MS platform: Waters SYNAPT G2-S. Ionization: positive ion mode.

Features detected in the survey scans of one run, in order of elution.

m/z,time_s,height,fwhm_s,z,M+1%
117.935,321,9.9e2,69,-,-
250.899,321,7.0e2,68,-,-
245.893,321,6.7e2,68,-,-
208.943,321,6.5e2,125,-,-
245.165,321,5.5e2,44,-,-
209.927,321,4.7e2,40,-,-
214.917,321,4.1e2,56,-,-
196.912,321,3.8e2,43,-,-
433.181,326,3.2e3,23,-,-
297.166,326,2.6e3,16,-,-
217.158,326,1.8e3,16,-,-
429.171,326,1.8e3,21,-,-
383.131,326,1.5e3,20,-,-
370.221,326,1.0e3,28,-,-
614.267,326,1.0e3,28,-,-
158.961,326,8.2e2,178,-,-
171.100,326,3.3e2,28,-,-
328.211,329,3.0e3,16,-,-
239.058,329,1.3e3,43,-,-
245.076,329,9.9e2,63,-,-
223.906,329,6.7e2,65,-,-
209.938,329,6.4e2,63,-,-
113.964,334,2.8e3,212,-,-
407.130,334,2.3e3,15,-,-
441.171,334,2.2e3,28,-,-
267.054,334,2.0e3,15,-,-
289.141,334,1.5e3,20,-,-
141.958,334,1.3e3,57,-,-
124.085,334,1.2e3,23,-,-
316.210,334,7.4e2,20,-,-
133.065,338,3.2e3,17,-,-
433.195,338,2.9e3,17,-,-
137.096,338,2.5e3,12,-,-
205.122,338,2.1e3,20,-,-
456.185,338,1.3e3,17,-,-
567.292,338,1.2e3,40,-,-
107.049,338,9.0e2,25,-,-
179.143,338,7.3e2,28,-,-
331.208,338,7.0e2,28,-,-
359.169,338,3.9e2,20,-,-
110.009,338,3.1e2,35,-,-
140.068,341,1.9e3,187,-,-
191.143,346,2.6e3,32,-,-
345.186,346,2.4e3,25,-,-
399.160,346,1.6e3,49,-,-
159.077,346,1.0e3,20,-,-
217.104,346,5.6e2,68,-,-
227.127,350,3.2e3,22,-,-
211.131,350,1.7e3,20,-,-
453.169,350,1.4e3,28,-,-
125.096,354,2.7e3,17,-,-
223.131,354,2.5e3,20,-,-
209.116,354,2.1e3,58,-,-
486.229,354,1.5e3,20,-,-
235.094,354,1.4e3,29,-,-
485.197,358,2.9e3,25,-,-
471.217,358,2.1e3,46,-,-
149.060,358,1.5e3,22,-,-
283.151,358,1.3e3,20,-,-
488.241,358,1.3e3,13,-,-
122.027,358,8.2e2,25,-,-
467.186,363,2.9e3,37,-,-
385.145,363,2.4e3,42,-,-
177.127,363,2.4e3,80,-,-
239.127,363,2.3e3,12,-,-
423.161,363,2.1e3,20,-,-
236.168,363,1.4e3,29,-,-
126.091,363,1.2e3,46,-,-
229.085,363,1.1e3,32,-,-
301.074,363,8.8e2,68,-,-
499.212,366,3.0e3,29,-,-
217.121,366,2.7e3,75,-,-
450.178,366,2.5e3,29,-,-
123.080,366,2.1e3,20,-,-
207.137,366,1.5e3,99,-,-
488.248,366,1.4e3,20,-,-
100.957,366,9.8e2,49,-,-
449.176,375,3.0e3,50,-,-
472.241,375,2.4e3,29,-,-
129.068,375,2.3e3,66,-,-
161.096,375,2.1e3,58,-,-
239.162,375,1.8e3,79,-,-
311.180,375,1.1e3,55,-,-
128.062,378,2.2e3,83,-,-
219.137,378,2.0e3,63,-,-
185.132,378,1.9e3,55,-,-
479.185,378,1.7e3,66,-,-
165.069,378,1.7e3,33,-,-
155.085,378,1.4e3,50,-,-
611.340,378,1.4e3,33,-,-
221.153,383,3.2e3,67,-,-
317.210,383,3.1e3,51,-,-
429.170,383,2.9e3,22,-,-
312.122,383,2.6e3,24,-,-
157.101,383,2.2e3,58,-,-
325.198,383,2.1e3,43,-,-
203.143,383,2.0e3,79,-,-
291.157,383,2.0e3,74,-,-
213.163,383,1.9e3,71,-,-
195.137,383,1.8e3,46,-,-
